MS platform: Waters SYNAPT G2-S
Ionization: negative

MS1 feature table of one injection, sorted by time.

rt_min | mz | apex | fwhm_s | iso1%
8.91 | 309.262 | 1.9e2 | 21 | -
8.91 | 441.320 | 1.8e2 | 21 | -
8.91 | 384.221 | 1.7e2 | 21 | -
8.91 | 669.540 | 1.7e2 | 18 | -
8.91 | 463.378 | 1.6e2 | 24 | -
8.91 | 383.413 | 1.5e2 | 24 | -
8.91 | 367.275 | 1.5e2 | 64 | -
8.91 | 327.275 | 1.4e2 | 18 | -
8.91 | 222.089 | 1.2e2 | 18 | -
8.96 | 164.968 | 4.2e2 | 24 | -
8.96 | 225.062 | 4.0e2 | 24 | -
8.96 | 253.267 | 3.9e2 | 24 | -
8.96 | 57.999 | 3.5e2 | 24 | -
8.96 | 515.401 | 3.2e2 | 21 | -
8.96 | 270.258 | 3.2e2 | 21 | -
8.96 | 505.406 | 3.2e2 | 24 | -
8.96 | 351.278 | 3.0e2 | 24 | -
8.96 | 258.102 | 3.0e2 | 21 | -
8.96 | 267.196 | 2.8e2 | 20 | -
8.96 | 121.063 | 2.8e2 | 24 | -
8.96 | 475.243 | 2.7e2 | 24 | -
8.96 | 333.192 | 2.6e2 | 24 | -
8.96 | 207.113 | 2.6e2 | 35 | -
8.96 | 195.110 | 2.5e2 | 35 | -
8.96 | 136.898 | 2.5e2 | 32 | -
8.96 | 256.286 | 2.3e2 | 24 | -
8.96 | 93.064 | 2.1e2 | 24 | -
8.96 | 161.015 | 2.1e2 | 24 | -
8.96 | 336.286 | 2.1e2 | 24 | -
8.96 | 267.285 | 2.0e2 | 15 | -
8.96 | 210.085 | 1.9e2 | 44 | -
8.96 | 299.239 | 1.9e2 | 18 | -
8.96 | 195.182 | 1.9e2 | 24 | -
8.96 | 441.368 | 1.8e2 | 24 | -
8.96 | 410.225 | 1.8e2 | 24 | -
8.96 | 377.222 | 1.8e2 | 18 | -
8.96 | 291.133 | 1.8e2 | 18 | -
8.96 | 381.253 | 1.7e2 | 24 | -
8.96 | 499.434 | 1.6e2 | 24 | -
8.96 | 301.220 | 1.6e2 | 26 | -
8.96 | 237.126 | 1.6e2 | 24 | -
8.96 | 160.932 | 1.5e2 | 24 | -
8.96 | 243.245 | 1.4e2 | 15 | -
9.01 | 219.221 | 4.5e2 | 24 | -
9.01 | 196.068 | 4.4e2 | 24 | -
9.01 | 271.280 | 4.1e2 | 24 | -
9.01 | 157.050 | 3.6e2 | 24 | -
9.01 | 186.080 | 3.5e2 | 24 | -
9.01 | 653.578 | 3.5e2 | 24 | -
9.01 | 473.352 | 3.4e2 | 24 | -
9.01 | 126.939 | 3.3e2 | 24 | -
9.01 | 202.037 | 3.1e2 | 44 | -
9.01 | 259.086 | 3.1e2 | 24 | -
9.01 | 262.124 | 3.0e2 | 24 | -
9.01 | 381.292 | 2.9e2 | 24 | -
9.01 | 181.015 | 2.8e2 | 29 | -
9.01 | 341.202 | 2.7e2 | 21 | -
9.01 | 101.964 | 2.6e2 | 24 | -
9.01 | 298.210 | 2.6e2 | 24 | -
9.01 | 431.254 | 2.6e2 | 24 | -
9.01 | 344.194 | 2.5e2 | 24 | -
9.01 | 242.131 | 2.5e2 | 24 | -
9.01 | 353.221 | 2.2e2 | 24 | -
9.01 | 387.347 | 2.2e2 | 12 | -
9.01 | 198.035 | 2.1e2 | 24 | -
9.01 | 295.209 | 2.0e2 | 38 | -
9.01 | 477.392 | 2.0e2 | 24 | -
9.01 | 245.134 | 2.0e2 | 18 | -
9.01 | 185.052 | 1.8e2 | 18 | -
9.01 | 185.125 | 1.7e2 | 26 | -
9.01 | 171.107 | 1.6e2 | 18 | -
9.01 | 666.146 | 1.5e2 | 21 | -
9.01 | 377.145 | 1.5e2 | 23 | -
9.06 | 132.903 | 4.5e2 | 24 | -
9.06 | 96.990 | 4.4e2 | 24 | -
9.06 | 962.750 | 3.8e2 | 24 | -
9.06 | 293.000 | 3.6e2 | 24 | -
9.06 | 221.201 | 3.2e2 | 24 | -
9.06 | 613.473 | 3.0e2 | 24 | -
9.06 | 120.009 | 2.9e2 | 24 | -
9.06 | 93.075 | 2.8e2 | 21 | -
9.06 | 219.028 | 2.8e2 | 24 | -
9.06 | 271.040 | 2.7e2 | 15 | -
9.06 | 153.017 | 2.4e2 | 24 | -
9.06 | 503.390 | 2.3e2 | 21 | -
9.06 | 84.966 | 2.2e2 | 24 | -
9.06 | 102.988 | 2.1e2 | 21 | -
9.06 | 425.323 | 1.9e2 | 24 | -
9.06 | 323.223 | 1.7e2 | 12 | -
9.06 | 115.022 | 1.7e2 | 24 | -
9.06 | 554.333 | 1.7e2 | 24 | -
9.06 | 394.238 | 1.7e2 | 24 | -
9.06 | 249.081 | 1.6e2 | 35 | -
9.06 | 151.078 | 1.6e2 | 24 | -
9.06 | 168.070 | 1.5e2 | 21 | -
9.11 | 203.104 | 4.2e2 | 24 | -
9.11 | 239.177 | 3.9e2 | 24 | -
9.11 | 249.857 | 3.6e2 | 24 | -
9.11 | 341.167 | 3.6e2 | 29 | -
9.11 | 181.032 | 3.0e2 | 24 | -
9.11 | 241.095 | 3.0e2 | 24 | -
9.11 | 293.194 | 3.0e2 | 21 | -
9.11 | 313.294 | 2.9e2 | 24 | -
9.11 | 241.192 | 2.7e2 | 24 | -
9.11 | 211.142 | 2.7e2 | 21 | -
9.11 | 304.969 | 2.6e2 | 24 | -
9.11 | 425.428 | 2.5e2 | 24 | -
9.11 | 369.361 | 2.5e2 | 24 | -
9.11 | 260.159 | 2.4e2 | 24 | -
9.11 | 104.007 | 2.4e2 | 24 | -
9.11 | 351.244 | 2.1e2 | 24 | -
9.11 | 202.074 | 2.0e2 | 24 | -
9.11 | 331.180 | 1.7e2 | 21 | -
9.11 | 293.265 | 1.7e2 | 21 | -
9.16 | 354.210 | 2.3e2 | 75 | -
9.16 | 323.212 | 2.1e2 | 50 | -
9.24 | 315.249 | 1.7e2 | 49 | -
9.29 | 250.149 | 2.7e2 | 64 | -
9.29 | 225.153 | 1.8e2 | 29 | -
9.34 | 249.809 | 4.2e2 | 53 | -
9.34 | 241.049 | 3.6e2 | 250 | -
9.34 | 267.160 | 3.3e2 | 18 | -
9.34 | 277.145 | 2.8e2 | 50 | -
9.34 | 145.940 | 2.7e2 | 87 | -
9.34 | 171.111 | 2.6e2 | 21 | -
9.34 | 195.074 | 2.5e2 | 35 | -
9.34 | 218.989 | 2.2e2 | 32 | -
9.34 | 197.027 | 2.0e2 | 145 | -
9.34 | 293.210 | 1.9e2 | 67 | -
9.34 | 310.144 | 1.9e2 | 21 | -
9.34 | 338.116 | 1.8e2 | 32 | -
9.39 | 715.432 | 3.8e2 | 15 | -
9.39 | 412.178 | 3.4e2 | 90 | -
9.39 | 186.044 | 3.0e2 | 90 | -
9.39 | 310.927 | 2.8e2 | 18 | -
9.39 | 159.903 | 2.6e2 | 38 | -
9.39 | 336.222 | 2.4e2 | 125 | -
9.39 | 160.901 | 2.2e2 | 99 | -
9.39 | 313.198 | 2.2e2 | 41 | -
9.39 | 193.096 | 2.1e2 | 41 | -
9.39 | 243.199 | 2.1e2 | 44 | -
9.39 | 208.031 | 2.1e2 | 44 | -
9.39 | 328.179 | 2.1e2 | 12 | -
9.39 | 238.936 | 2.1e2 | 21 | -
9.39 | 467.262 | 2.0e2 | 47 | -
9.39 | 691.489 | 2.0e2 | 29 | -
9.39 | 269.249 | 2.0e2 | 21 | -
9.39 | 503.295 | 1.9e2 | 73 | -
9.39 | 260.109 | 1.9e2 | 44 | -
9.39 | 463.290 | 1.8e2 | 15 | -
9.39 | 206.016 | 1.7e2 | 15 | -
9.39 | 571.315 | 1.6e2 | 44 | -
9.39 | 308.148 | 1.6e2 | 26 | -
9.39 | 295.186 | 1.6e2 | 35 | -
9.39 | 287.221 | 1.5e2 | 52 | -
9.39 | 239.096 | 1.5e2 | 24 | -
9.44 | 171.954 | 4.4e2 | 253 | -
9.44 | 466.288 | 4.2e2 | 32 | -
9.44 | 100.937 | 4.0e2 | 21 | -
9.44 | 329.189 | 3.4e2 | 23 | -
9.44 | 384.149 | 3.2e2 | 29 | -
9.44 | 742.486 | 3.2e2 | 12 | -
9.44 | 183.019 | 3.2e2 | 87 | -
9.44 | 231.935 | 2.9e2 | 102 | -
9.44 | 653.456 | 2.9e2 | 47 | -
9.44 | 367.348 | 2.8e2 | 44 | -
9.44 | 337.178 | 2.7e2 | 21 | -
9.44 | 505.329 | 2.5e2 | 24 | -
9.44 | 179.044 | 2.5e2 | 111 | -
9.44 | 613.359 | 2.4e2 | 108 | -
9.44 | 599.343 | 2.4e2 | 41 | -
9.44 | 659.359 | 2.4e2 | 87 | -
9.44 | 84.951 | 2.4e2 | 24 | -
9.44 | 354.137 | 2.3e2 | 35 | -
9.44 | 378.906 | 2.3e2 | 108 | -
9.44 | 383.341 | 2.3e2 | 128 | -
9.44 | 571.464 | 2.2e2 | 55 | -
9.44 | 240.029 | 2.1e2 | 24 | -
9.44 | 384.924 | 2.0e2 | 15 | -
9.44 | 378.147 | 2.0e2 | 35 | -
9.44 | 117.939 | 2.0e2 | 12 | -
9.44 | 425.348 | 1.9e2 | 79 | -
9.44 | 295.173 | 1.9e2 | 18 | -
9.44 | 102.968 | 1.9e2 | 79 | -
9.44 | 310.144 | 1.9e2 | 21 | -
9.44 | 479.351 | 1.8e2 | 29 | -
9.44 | 772.430 | 1.8e2 | 26 | -
9.44 | 243.181 | 1.7e2 | 24 | -
9.44 | 411.167 | 1.6e2 | 29 | -
9.44 | 209.054 | 1.6e2 | 18 | -
9.44 | 277.182 | 1.6e2 | 29 | -
9.44 | 323.152 | 1.5e2 | 26 | -
9.44 | 379.204 | 1.4e2 | 43 | -
9.44 | 474.266 | 1.3e2 | 26 | -
9.44 | 641.339 | 1.3e2 | 23 | -
9.49 | 353.136 | 3.7e2 | 15 | -
9.49 | 262.075 | 3.5e2 | 256 | -
9.49 | 187.948 | 3.1e2 | 41 | -
9.49 | 431.173 | 3.1e2 | 32 | 45
9.49 | 327.120 | 2.9e2 | 279 | -
9.49 | 467.391 | 2.5e2 | 44 | -
9.49 | 338.202 | 2.4e2 | 41 | -
9.49 | 237.081 | 2.4e2 | 183 | -
9.49 | 439.361 | 2.0e2 | 87 | -
9.49 | 263.133 | 1.9e2 | 44 | -
9.49 | 379.166 | 1.9e2 | 44 | -
9.49 | 299.093 | 1.9e2 | 35 | -
9.49 | 210.046 | 1.8e2 | 61 | -
9.49 | 222.045 | 1.6e2 | 18 | -
9.49 | 181.060 | 1.5e2 | 52 | -
9.54 | 267.144 | 3.2e2 | 101 | -
9.54 | 377.150 | 2.2e2 | 122 | -
9.54 | 669.414 | 2.2e2 | 15 | -
9.54 | 441.184 | 1.9e2 | 122 | -
9.54 | 510.286 | 1.8e2 | 61 | -
9.54 | 519.348 | 1.7e2 | 18 | -
9.54 | 185.970 | 1.6e2 | 70 | -
9.54 | 275.168 | 1.5e2 | 26 | -
9.59 | 238.074 | 2.5e2 | 192 | -
9.59 | 730.388 | 1.9e2 | 50 | -
9.59 | 101.993 | 1.9e2 | 43 | -
9.59 | 157.940 | 1.6e2 | 35 | -
9.59 | 469.264 | 1.6e2 | 35 | -
9.59 | 968.589 | 1.5e2 | 26 | -
9.64 | 239.069 | 2.7e2 | 151 | -
9.64 | 144.992 | 2.1e2 | 79 | -
9.64 | 299.183 | 1.9e2 | 93 | -
9.64 | 616.315 | 1.8e2 | 23 | -
9.64 | 171.055 | 1.4e2 | 41 | -
9.72 | 161.022 | 2.8e2 | 90 | -
9.72 | 806.347 | 2.6e2 | 29 | -
9.72 | 351.178 | 2.4e2 | 84 | -
9.72 | 598.470 | 2.1e2 | 32 | -
9.72 | 295.180 | 1.8e2 | 29 | -
9.72 | 485.324 | 1.6e2 | 29 | -
9.72 | 274.983 | 1.5e2 | 49 | -
9.77 | 351.174 | 2.5e2 | 75 | -
9.77 | 410.147 | 2.4e2 | 67 | -
9.77 | 168.038 | 2.2e2 | 53 | -
9.77 | 156.990 | 2.0e2 | 43 | -
9.77 | 443.284 | 2.0e2 | 35 | -
9.77 | 117.939 | 2.0e2 | 50 | -
9.77 | 499.339 | 1.9e2 | 122 | -
9.77 | 238.933 | 1.7e2 | 32 | -
9.77 | 251.019 | 1.7e2 | 37 | -
9.82 | 408.176 | 3.8e2 | 38 | -
9.82 | 143.997 | 3.0e2 | 67 | -
9.82 | 160.984 | 2.5e2 | 253 | -
9.82 | 201.119 | 2.4e2 | 125 | -
9.82 | 155.960 | 1.3e2 | 18 | -
9.87 | 124.051 | 2.9e2 | 253 | -
9.87 | 267.157 | 2.4e2 | 116 | -
9.87 | 292.984 | 2.0e2 | 64 | -
9.87 | 840.417 | 1.9e2 | 40 | -
9.87 | 333.200 | 1.8e2 | 24 | -
9.87 | 415.303 | 1.5e2 | 23 | -
9.92 | 171.111 | 2.8e2 | 12 | -
9.92 | 365.191 | 2.8e2 | 79 | -
9.92 | 343.205 | 2.6e2 | 93 | -
9.92 | 669.413 | 2.3e2 | 23 | -
9.92 | 1017.568 | 2.2e2 | 52 | -
9.92 | 313.172 | 2.2e2 | 32 | -
9.92 | 409.182 | 2.1e2 | 38 | -
9.92 | 725.459 | 1.9e2 | 15 | -
9.92 | 169.095 | 1.6e2 | 21 | -
9.97 | 963.567 | 2.7e2 | 136 | -
9.97 | 381.363 | 2.6e2 | 122 | -
9.97 | 337.178 | 2.1e2 | 38 | -
9.97 | 129.986 | 1.9e2 | 41 | -
10.02 | 487.282 | 2.9e2 | 96 | -
10.02 | 291.077 | 2.0e2 | 32 | -
10.02 | 251.097 | 1.7e2 | 75 | -
10.02 | 401.113 | 1.6e2 | 32 | -
10.07 | 942.561 | 3.2e2 | 162 | -
10.07 | 323.182 | 3.2e2 | 145 | -
10.07 | 142.990 | 3.0e2 | 108 | -
10.07 | 281.174 | 2.2e2 | 46 | -
10.07 | 449.275 | 1.7e2 | 32 | -
10.07 | 217.116 | 1.7e2 | 61 | -
10.12 | 369.162 | 3.2e2 | 55 | -
10.12 | 1065.564 | 3.0e2 | 26 | -
10.12 | 342.192 | 2.5e2 | 148 | -
10.12 | 323.148 | 2.3e2 | 29 | -
10.12 | 267.197 | 2.0e2 | 35 | -
10.12 | 322.208 | 2.0e2 | 70 | -
10.12 | 381.145 | 1.8e2 | 32 | -
10.12 | 295.185 | 1.8e2 | 52 | -
10.12 | 738.433 | 1.7e2 | 23 | -
10.12 | 505.329 | 1.6e2 | 35 | -
10.12 | 309.201 | 1.6e2 | 40 | -
10.12 | 413.178 | 1.3e2 | 26 | -
10.20 | 425.241 | 3.2e2 | 116 | -
10.20 | 253.145 | 2.8e2 | 140 | -
10.20 | 395.249 | 2.6e2 | 108 | -
10.20 | 517.362 | 2.1e2 | 81 | -
10.20 | 269.139 | 2.1e2 | 61 | -
10.20 | 354.194 | 2.1e2 | 63 | -
10.20 | 367.206 | 2.1e2 | 93 | -
10.20 | 152.045 | 2.0e2 | 96 | -
10.25 | 208.992 | 2.6e2 | 116 | -
10.25 | 337.161 | 2.5e2 | 169 | -
10.25 | 942.572 | 2.4e2 | 58 | -
10.25 | 817.450 | 2.0e2 | 61 | -
10.25 | 384.923 | 1.8e2 | 38 | -
10.25 | 337.230 | 1.4e2 | 38 | -
10.25 | 131.003 | 1.4e2 | 15 | -
10.30 | 716.424 | 3.4e2 | 134 | -
10.30 | 173.126 | 2.3e2 | 29 | -
10.30 | 267.160 | 2.1e2 | 41 | -
10.30 | 129.028 | 1.9e2 | 72 | -
10.30 | 239.096 | 1.7e2 | 29 | -
10.30 | 481.276 | 1.6e2 | 35 | -
10.30 | 409.132 | 1.4e2 | 35 | -
10.30 | 243.182 | 1.4e2 | 26 | -
10.35 | 229.093 | 3.5e2 | 122 | -
10.35 | 788.918 | 3.0e2 | 46 | -
10.35 | 328.177 | 2.9e2 | 93 | -
10.35 | 395.234 | 2.8e2 | 81 | -
10.35 | 200.969 | 2.5e2 | 119 | -
10.35 | 315.248 | 2.5e2 | 137 | -
10.35 | 380.260 | 2.2e2 | 58 | -
10.35 | 301.163 | 2.1e2 | 82 | -
10.35 | 181.016 | 1.9e2 | 75 | -
10.35 | 742.444 | 1.9e2 | 47 | -
10.35 | 453.375 | 1.8e2 | 32 | -
10.35 | 225.153 | 1.6e2 | 35 | -
10.35 | 306.915 | 1.5e2 | 29 | -
10.35 | 235.928 | 1.4e2 | 52 | -
10.35 | 244.987 | 1.4e2 | 35 | -
10.35 | 157.940 | 1.4e2 | 37 | -
10.40 | 967.580 | 3.7e2 | 101 | -
10.40 | 245.985 | 3.2e2 | 107 | -
10.40 | 497.310 | 2.1e2 | 171 | -
10.40 | 267.123 | 2.0e2 | 35 | -
10.40 | 277.181 | 1.4e2 | 52 | -
10.45 | 135.980 | 3.5e2 | 238 | -
10.45 | 369.165 | 2.7e2 | 26 | -
10.45 | 293.137 | 2.5e2 | 180 | -
10.45 | 196.067 | 2.1e2 | 96 | -
10.45 | 209.088 | 2.0e2 | 43 | -
10.45 | 533.356 | 2.0e2 | 110 | -
10.45 | 514.296 | 1.9e2 | 84 | -
10.45 | 338.202 | 1.9e2 | 29 | -
10.45 | 202.037 | 1.9e2 | 32 | -
10.45 | 211.139 | 1.7e2 | 93 | -
10.50 | 199.103 | 2.5e2 | 99 | -
10.50 | 410.151 | 2.5e2 | 29 | -
10.50 | 354.139 | 2.3e2 | 92 | -
10.50 | 310.143 | 1.8e2 | 26 | -
10.50 | 443.283 | 1.8e2 | 58 | -
10.50 | 207.109 | 1.6e2 | 26 | -
10.50 | 251.132 | 1.5e2 | 44 | -
10.56 | 175.967 | 4.0e2 | 405 | -
10.56 | 806.349 | 2.9e2 | 160 | -
10.56 | 285.133 | 1.9e2 | 26 | -
10.56 | 209.100 | 1.6e2 | 29 | -
10.56 | 98.951 | 1.6e2 | 43 | -
10.56 | 738.425 | 1.5e2 | 18 | -
10.56 | 840.422 | 1.5e2 | 23 | -
10.61 | 310.924 | 2.6e2 | 148 | -
10.61 | 1017.568 | 2.5e2 | 142 | -
10.61 | 485.326 | 2.2e2 | 38 | -
10.61 | 492.339 | 2.2e2 | 32 | -
10.61 | 212.984 | 2.1e2 | 75 | -
10.61 | 328.183 | 2.0e2 | 52 | -
10.61 | 223.033 | 1.6e2 | 26 | -
10.61 | 257.214 | 1.3e2 | 32 | -
10.68 | 962.564 | 4.0e2 | 142 | -
10.68 | 431.173 | 3.3e2 | 113 | -
10.68 | 1031.484 | 2.9e2 | 235 | -
10.68 | 323.118 | 2.7e2 | 203 | -
10.68 | 295.173 | 2.4e2 | 40 | -
10.68 | 354.209 | 2.3e2 | 23 | -
10.68 | 469.262 | 1.9e2 | 29 | -
10.68 | 380.147 | 1.8e2 | 20 | -
10.68 | 485.253 | 1.7e2 | 64 | -
10.68 | 349.232 | 1.7e2 | 38 | -
10.68 | 263.132 | 1.4e2 | 23 | -
10.73 | 481.403 | 3.8e2 | 84 | -
10.73 | 357.149 | 2.7e2 | 38 | -
10.73 | 295.130 | 2.6e2 | 38 | -
10.73 | 223.137 | 2.1e2 | 78 | -
10.73 | 287.185 | 1.8e2 | 26 | -
10.73 | 251.166 | 1.8e2 | 72 | -
10.73 | 738.428 | 1.7e2 | 110 | -
10.73 | 237.117 | 1.5e2 | 29 | -
10.79 | 118.977 | 3.8e2 | 55 | -
10.79 | 238.934 | 2.6e2 | 29 | -
10.79 | 313.197 | 2.3e2 | 69 | -
10.79 | 323.215 | 2.3e2 | 145 | -
10.79 | 167.115 | 2.2e2 | 174 | -
10.79 | 117.929 | 2.2e2 | 61 | -
10.79 | 348.945 | 2.0e2 | 101 | -
10.79 | 730.384 | 1.9e2 | 35 | -
10.79 | 397.149 | 1.8e2 | 58 | -
10.79 | 187.140 | 1.6e2 | 20 | -
10.79 | 439.254 | 1.6e2 | 23 | -
10.84 | 212.915 | 2.7e2 | 186 | -
10.84 | 223.986 | 1.9e2 | 21 | -
10.84 | 365.146 | 1.7e2 | 26 | -
